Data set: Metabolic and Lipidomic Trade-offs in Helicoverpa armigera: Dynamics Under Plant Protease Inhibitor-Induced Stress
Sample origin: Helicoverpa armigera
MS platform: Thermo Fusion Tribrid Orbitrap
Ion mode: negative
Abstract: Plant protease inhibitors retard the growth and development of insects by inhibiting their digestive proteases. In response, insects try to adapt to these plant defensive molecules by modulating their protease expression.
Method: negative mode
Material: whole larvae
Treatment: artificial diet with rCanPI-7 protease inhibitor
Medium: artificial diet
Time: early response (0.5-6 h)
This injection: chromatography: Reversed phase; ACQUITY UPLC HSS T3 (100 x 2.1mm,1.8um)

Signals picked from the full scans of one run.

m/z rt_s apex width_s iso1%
275.1077 41 3.2e4 7 -
325.1048 41 3.2e4 13 -
360.0874 41 3.0e4 9 -
298.8809 41 3.0e4 7 -
525.3081 41 3.0e4 11 -
277.1561 41 2.9e4 9 -
587.2012 41 2.7e4 9 -
271.0706 41 2.7e4 7 -
448.8320 41 2.6e4 7 -
338.0884 41 2.2e4 13 -
502.1939 41 2.2e4 9 -
319.0553 41 2.1e4 11 -
387.1679 41 2.1e4 11 -
289.1297 41 2.0e4 11 -
357.0872 41 1.7e4 7 -
293.1148 41 1.7e4 11 -
280.1042 41 1.7e4 7 -
532.7936 41 1.7e4 7 -
273.0500 41 1.7e4 7 -
505.0986 41 1.5e4 7 -
361.1289 41 1.5e4 7 -
579.2426 41 1.5e4 7 -
275.1041 41 1.4e4 9 -
459.1533 41 1.4e4 7 -
459.0921 41 1.4e4 10 -
548.8965 41 1.3e4 11 -
294.1564 43 7.0e4 7 -
790.4381 43 6.8e4 7 49
359.1126 43 6.5e4 14 -
307.0940 43 6.1e4 11 -
389.1096 43 5.1e4 11 -
409.1722 43 4.9e4 11 -
359.1164 43 4.9e4 13 -
744.4323 43 4.3e4 7 -
417.1409 43 3.9e4 7 -
409.2002 43 3.6e4 11 -
261.1347 43 2.9e4 11 -
284.1146 43 2.7e4 7 -
375.1662 43 2.6e4 11 -
459.3086 43 2.5e4 14 -
